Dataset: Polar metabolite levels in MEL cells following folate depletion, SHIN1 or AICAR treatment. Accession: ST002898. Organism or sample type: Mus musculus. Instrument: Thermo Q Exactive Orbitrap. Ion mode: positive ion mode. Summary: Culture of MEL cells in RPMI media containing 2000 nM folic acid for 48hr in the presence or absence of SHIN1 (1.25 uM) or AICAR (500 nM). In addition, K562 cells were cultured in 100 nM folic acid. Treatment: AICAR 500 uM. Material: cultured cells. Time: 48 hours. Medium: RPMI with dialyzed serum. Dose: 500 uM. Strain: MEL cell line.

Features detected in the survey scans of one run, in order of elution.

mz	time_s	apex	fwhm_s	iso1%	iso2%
259.130	99	3.9e5	8	-	-
264.145	99	3.3e5	4	-	-
363.290	99	3.1e5	6	11	-
311.258	99	2.8e5	7	13	-
536.504	99	2.6e5	7	25	-
627.535	101	2.0e6	12	45	-
854.569	101	2.0e6	13	55	-
748.524	101	1.5e6	14	67	-
810.530	101	1.5e6	7	53	-
902.575	101	1.2e6	12	54	-
784.513	101	1.1e6	12	45	-
84.507	101	1.1e6	9	-	-
860.616	101	9.9e5	14	-	-
880.586	101	9.8e5	12	53	-
878.571	101	8.6e5	10	-	-
625.519	101	8.5e5	9	53	-
786.525	101	8.0e5	16	-	-
762.529	101	7.4e5	10	-	-
828.553	101	7.3e5	10	-	-
663.454	101	7.2e5	6	-	-
723.515	101	7.0e5	14	-	-
131.082	101	7.0e5	6	-	-
629.550	101	6.4e5	12	-	-
882.598	101	6.2e5	7	-	-
680.479	101	6.1e5	9	-	-
646.614	101	5.8e5	13	-	-
820.584	101	5.5e5	13	-	-
734.498	101	5.2e5	7	-	-
776.553	101	5.0e5	6	-	-
603.535	101	5.0e5	10	-	-
654.333	101	4.8e5	6	-	-
599.504	101	3.3e5	7	-	-
277.141	101	3.1e5	9	-	-
876.559	101	3.1e5	6	-	-
371.101	101	2.9e5	12	-	-
286.141	101	2.7e5	6	-	-
252.109	101	2.7e5	4	-	-
337.274	101	2.6e5	9	-	-
266.125	101	2.5e5	9	-	-
262.130	101	2.5e5	10	-	-
298.141	101	2.5e5	9	-	-
437.346	101	2.9e5	9	9	-
779.541	102	1.3e6	13	-	-
538.520	102	1.2e6	6	-	-
429.373	102	6.1e5	6	14	-
859.603	102	5.7e5	12	-	-
536.166	102	5.3e5	9	52	43
628.195	102	3.4e5	7	-	-
702.506	105	2.1e6	13	59	-
722.511	105	2.0e6	14	-	-
692.522	105	1.9e6	22	47	-
742.574	105	1.8e6	23	-	-
87.398	105	1.7e6	25	-	-
716.523	105	1.7e6	14	-	-
776.583	105	1.7e6	13	-	-
858.599	105	1.7e6	13	-	-
857.588	105	1.6e6	12	-	-
728.522	105	1.6e6	14	50	-
818.605	105	1.4e6	16	-	-
794.567	105	1.3e6	16	74	-
84.397	105	1.3e6	14	-	-
87.176	105	1.1e6	14	-	-
84.395	105	1.0e6	14	-	-
693.562	105	1.0e6	26	-	-
436.342	105	1.0e6	7	-	-
87.509	105	8.8e5	25	-	-
89.842	105	8.0e5	13	-	-
86.952	105	8.0e5	13	-	-
862.629	105	7.9e5	12	-	-
87.174	105	7.7e5	14	-	-
861.618	105	6.3e5	9	-	-
89.841	105	6.1e5	12	-	-
81.170	105	6.1e5	10	-	-
86.950	105	5.9e5	13	-	-
81.169	105	5.4e5	12	-	-
89.618	105	5.2e5	9	-	-
78.279	105	5.0e5	10	-	-
87.287	105	4.9e5	9	-	-
92.509	105	4.7e5	10	-	-
89.954	105	4.3e5	7	-	-
78.502	105	3.9e5	12	-	-
91.717	105	3.9e5	9	-	-
460.294	105	3.6e5	3	-	-
502.375	105	3.5e5	4	-	-
468.390	105	3.3e5	10	-	-
504.321	105	3.1e5	6	-	-
512.416	105	2.8e5	10	-	-
519.044	105	2.7e5	6	-	-
413.230	105	2.7e5	4	-	-
716.559	107	1.9e6	23	-	-
84.620	107	1.8e6	26	-	-
820.620	107	1.7e6	14	63	-
84.619	107	1.4e6	30	-	-
81.506	107	1.3e6	22	-	-
726.542	107	1.2e6	32	54	-
796.583	107	1.2e6	12	57	-
752.521	107	1.1e6	13	-	-
690.507	107	1.1e6	14	-	-
87.511	107	1.1e6	25	-	-
81.504	107	9.8e5	22	-	-
690.542	107	9.3e5	17	52	-
753.561	107	7.1e5	25	-	-
78.504	107	5.0e5	14	-	-
433.318	107	4.9e5	16	-	-
125.000	107	4.5e5	7	-	-
414.319	107	3.9e5	4	-	-
82.951	107	3.8e5	7	-	-
400.302	107	3.1e5	4	-	-
460.328	107	1.7e6	6	23	-
184.073	108	1.9e6	30	-	-
448.328	108	1.7e6	3	-	-
478.339	108	1.6e6	16	25	-
408.368	108	1.3e6	12	-	-
462.344	108	1.2e6	7	26	-
434.312	108	1.0e6	13	-	-
676.491	108	9.6e5	13	-	-
259.154	108	8.7e5	9	-	-
798.599	108	7.9e5	22	69	-
743.578	108	7.6e5	23	-	-
379.252	108	7.4e5	10	32	-
195.124	108	7.0e5	9	-	-
406.280	108	6.0e5	12	-	-
213.099	108	4.8e5	16	-	-
335.011	108	4.7e5	6	-	-
129.066	108	4.4e5	12	-	-
82.954	108	4.2e5	20	-	-
436.400	108	4.1e5	12	-	-
259.130	108	3.9e5	4	-	-
457.304	108	3.8e5	7	-	-
383.204	108	3.7e5	7	-	-
501.331	108	3.5e5	7	10	-
424.363	108	3.4e5	10	-	-
271.130	108	3.2e5	4	-	-
84.731	108	3.1e5	6	-	-
262.130	108	2.6e5	4	-	-
814.631	110	2.1e6	30	-	-
692.558	110	2.0e6	30	-	-
748.577	110	1.7e6	25	-	-
771.572	110	1.2e6	14	-	-
801.619	110	7.8e5	17	-	-
700.527	110	6.3e5	25	-	-
733.590	110	6.3e5	24	-	-
822.634	110	6.2e5	14	-	-
812.543	110	3.1e5	7	-	-
336.326	110	2.5e5	4	14	-
380.192	110	3.0e5	7	-	-
708.545	111	1.9e6	25	-	-
369.352	111	1.6e6	27	33	-
752.557	111	1.6e6	27	-	-
392.254	111	1.0e6	7	-	-
701.559	111	1.0e6	22	-	-
275.113	111	8.5e5	10	6	-
304.175	111	8.4e5	10	7	-
391.342	111	8.3e5	10	23	-
449.332	111	4.5e5	6	-	-
415.211	111	4.5e5	13	13	-
82.956	111	3.7e5	7	-	-
409.281	111	3.7e5	12	-	-
434.384	111	3.7e5	10	-	-
407.302	111	3.3e5	6	-	-
435.317	111	3.1e5	4	-	-
380.337	111	3.0e5	10	-	-
334.186	111	2.6e5	12	-	-
327.008	112	1.1e6	9	5	105
305.159	112	5.8e5	9	7	-
484.191	112	5.8e5	10	16	-
343.188	112	5.5e5	10	-	-
320.170	112	4.6e5	12	-	-
223.064	112	3.6e5	7	-	-
331.002	112	3.3e5	10	-	-
409.372	112	3.1e5	13	-	-
432.238	112	2.8e5	9	-	-
163.075	115	1.1e6	10	-	-
288.290	115	8.8e5	16	-	-
121.064	115	6.2e5	13	-	-
171.138	115	6.1e5	6	-	-
75.055	115	5.3e5	6	-	-
299.162	115	5.2e5	9	-	-
316.321	115	4.5e5	10	-	-
149.095	115	4.2e5	6	-	-
152.047	115	3.9e5	13	-	-
306.155	115	3.8e5	7	-	-
218.104	115	3.6e5	6	-	-
234.135	115	3.5e5	6	-	-
466.136	115	3.4e5	9	-	-
229.120	115	3.3e5	6	-	-
568.340	115	3.2e5	7	-	-
348.202	115	2.9e5	7	-	-
305.248	115	2.9e5	9	-	-
546.356	115	2.8e5	16	-	-
277.201	115	2.8e5	4	-	-
480.309	115	2.7e5	13	-	-
259.130	115	2.6e5	3	-	-
530.289	115	2.6e5	12	15	-
413.324	115	2.6e5	10	-	-
292.139	115	2.5e5	9	-	-
401.310	117	5.3e5	6	39	-
239.128	117	4.7e5	7	-	-
400.302	117	3.0e5	4	-	-
775.603	118	1.5e6	29	-	-
800.615	118	1.2e6	22	-	-
113.107	118	7.1e5	26	-	-
297.217	118	5.4e5	10	-	-
793.556	118	5.0e5	7	-	-
510.356	118	4.9e5	16	14	-
191.164	118	4.4e5	6	-	-
82.955	118	4.3e5	6	-	-
428.389	118	4.0e5	6	-	-
540.331	118	3.4e5	4	70	-
495.328	118	3.2e5	13	-	-
280.176	118	3.2e5	4	-	-
358.368	118	3.0e5	7	13	-
466.330	118	2.8e5	10	-	-
385.347	118	2.8e5	10	-	-
438.298	118	2.6e5	14	-	-
503.371	118	2.5e5	4	-	-
547.359	118	2.5e5	4	-	-
161.045	120	1.3e6	7	-	-
158.154	120	8.8e5	10	-	-
721.593	120	8.7e5	29	-	-
192.139	120	5.9e5	10	-	-
284.222	120	5.3e5	10	-	-
508.377	120	5.1e5	16	-	-
134.071	120	5.0e5	14	-	-
283.202	120	4.7e5	7	-	-
652.412	120	4.6e5	6	-	-
247.130	120	4.5e5	6	-	-
510.393	120	3.5e5	10	14	-
356.352	120	3.5e5	13	-	-
255.159	120	3.4e5	6	-	-
309.227	120	3.3e5	6	-	-
261.109	120	2.9e5	4	-	-
483.365	120	2.6e5	12	-	-
269.077	120	2.5e5	4	-	-
286.141	120	2.4e5	3	-	-
774.635	121	1.8e6	27	-	-
251.185	121	1.7e6	7	15	-
117.066	121	1.6e6	27	-	-
145.097	121	1.5e6	7	-	-
525.375	121	1.3e6	16	20	-
116.082	121	1.2e6	26	-	-
815.635	121	1.2e6	29	-	-
494.324	121	9.5e5	14	-	-
73.028	121	8.5e5	6	-	-
217.108	121	7.6e5	6	-	-
648.381	121	7.5e5	12	-	-
189.040	121	7.5e5	6	-	-
259.022	121	7.3e5	4	-	-
604.354	121	6.9e5	10	-	-
113.060	121	6.8e5	13	-	-
196.061	121	6.7e5	10	-	-
214.180	121	6.5e5	7	-	-
183.088	121	6.5e5	23	-	-
751.544	121	6.3e5	10	-	-
75.055	121	6.1e5	13	-	-
185.104	121	6.0e5	22	-	-
87.044	121	5.8e5	7	-	-
608.386	121	5.7e5	12	-	-
790.621	121	5.5e5	16	-	-
207.159	121	5.1e5	6	-	-
86.060	121	5.1e5	9	-	-
256.045	121	5.1e5	5	-	-
452.121	121	5.1e5	16	-	-
198.040	121	4.8e5	20	-	-
311.233	121	4.6e5	6	-	-
266.124	121	4.3e5	9	-	-
703.546	121	4.2e5	9	-	-
544.340	121	4.0e5	13	-	-
171.088	121	3.9e5	6	-	-
112.051	121	3.8e5	14	-	-
706.573	121	3.8e5	6	-	-
277.141	121	3.7e5	4	-	-
262.130	121	3.4e5	4	-	-
257.114	121	3.2e5	4	-	-
274.141	121	3.1e5	4	-	-
365.301	121	3.1e5	9	-	-
300.157	121	3.1e5	4	-	-
454.293	121	2.9e5	7	-	-
263.162	121	2.8e5	4	-	-
422.110	121	2.8e5	6	-	-
749.530	121	2.7e5	7	-	-
330.337	121	3.5e5	19	-	-
461.349	123	1.3e6	4	-	-
197.056	123	1.2e6	9	-	-
186.076	123	1.2e6	7	-	-
225.087	123	1.2e6	10	-	-
248.077	123	1.0e6	13	-	-
564.359	123	8.0e5	10	-	-
449.349	123	6.7e5	4	-	-
520.510	123	4.6e5	4	-	-
480.346	123	3.8e5	19	-	-
398.242	123	3.2e5	4	-	-
330.191	123	3.0e5	9	-	-
384.363	123	2.7e5	3	-	-
518.320	123	2.6e5	13	-	-
265.155	123	2.6e5	6	-	-
230.212	124	1.2e6	11	-	-
520.334	124	8.9e5	13	-	-
319.144	124	7.5e5	12	-	-
560.328	124	6.2e5	7	-	-
172.061	124	5.3e5	13	-	-
531.330	124	4.0e5	13	-	-
487.303	124	3.7e5	14	-	-
181.109	125	2.1e6	20	-	-
193.109	125	1.8e6	22	-	-
220.119	125	1.7e6	20	-	-
175.098	125	1.5e6	20	-	-
183.124	125	1.4e6	22	-	-
217.120	125	1.3e6	19	-	-
160.043	125	1.3e6	9	-	-
194.104	125	1.3e6	22	-	-
176.093	125	1.2e6	19	-	-
189.114	125	1.1e6	19	-	-
123.067	125	1.1e6	35	-	-
205.109	125	1.0e6	14	-	-
207.124	125	1.0e6	9	-	-
209.104	125	9.9e5	7	-	-
128.034	125	9.7e5	10	-	-
222.135	125	9.2e5	23	-	-
169.145	125	9.1e5	20	-	-
152.118	125	9.0e5	24	-	-
191.093	125	8.7e5	23	-	-
164.082	125	8.3e5	22	-	-
199.119	125	8.2e5	19	-	-
184.108	125	8.0e5	13	-	-
259.130	125	7.6e5	5	-	-
234.135	125	7.4e5	20	-	-
188.093	125	7.3e5	20	-	-
171.124	125	7.3e5	24	-	-
219.135	125	6.9e5	9	-	-
139.087	125	6.8e5	23	-	-
337.154	125	6.7e5	10	-	-
211.119	125	6.5e5	9	-	-
261.146	125	6.0e5	4	-	-
178.098	125	5.9e5	10	-	-
216.124	125	5.6e5	17	-	-
273.146	125	4.7e5	7	-	-
271.130	125	4.4e5	6	-	-
129.066	125	4.4e5	6	-	-
262.130	125	4.4e5	4	-	-
289.141	125	4.2e5	4	-	-
258.135	125	4.0e5	4	-	-
256.131	125	4.0e5	4	-	-
277.141	125	3.9e5	4	-	-
154.134	125	3.9e5	6	-	-
252.145	125	3.6e5	6	-	-
263.125	125	3.6e5	4	-	-
288.157	125	3.5e5	4	-	-
320.147	125	3.4e5	6	-	-
482.325	125	3.0e5	13	14	-
290.173	125	3.0e5	3	-	-
274.141	125	2.9e5	4	-	-
268.140	125	2.9e5	4	-	-
287.162	125	2.9e5	4	-	-
312.157	125	2.9e5	4	-	-
517.331	125	2.9e5	10	-	-
275.162	125	2.9e5	4	-	-
284.126	125	2.8e5	4	-	-
285.146	125	2.8e5	4	-	-
252.109	125	2.8e5	4	-	-
255.135	125	2.7e5	4	-	-
263.162	125	2.7e5	4	-	-
257.151	125	2.7e5	4	-	-
318.167	125	2.6e5	4	-	-
301.141	125	2.5e5	4	-	-
314.173	125	2.5e5	3	-	-
104.107	127	1.8e6	6	-	-
188.056	127	1.4e6	10	-	-
227.066	127	1.3e6	9	-	-
144.029	127	1.0e6	6	-	-
181.170	127	8.9e5	10	-	-
482.361	127	8.3e5	14	-	-
237.170	127	7.2e5	6	-	-
171.149	127	7.1e5	20	-	-
155.129	127	7.0e5	23	-	-
131.082	127	6.4e5	6	-	-
223.119	127	6.4e5	10	-	-
217.082	127	5.0e5	7	-	-
216.050	127	4.6e5	7	-	-
268.103	127	4.6e5	7	-	-
443.277	127	4.2e5	10	-	-
182.045	127	3.9e5	7	-	-
282.279	127	3.8e5	17	-	-
320.098	127	3.5e5	14	-	-
298.274	127	3.4e5	13	-	-
338.159	127	3.3e5	9	-	-
355.165	127	3.3e5	10	-	-
436.109	127	3.2e5	6	-	-
293.106	127	3.1e5	9	-	-
398.241	127	2.8e5	10	-	-
521.337	127	2.7e5	9	-	-
255.098	127	2.5e5	4	-	-
402.103	127	2.4e5	9	-	-
269.186	127	4.1e5	7	-	-
371.228	127	2.8e5	7	-	-
811.668	128	2.1e6	37	55	-
432.281	128	2.0e6	6	14	-
732.588	128	1.3e6	17	-	-
476.307	128	1.2e6	9	27	-
785.650	128	1.1e6	16	-	-
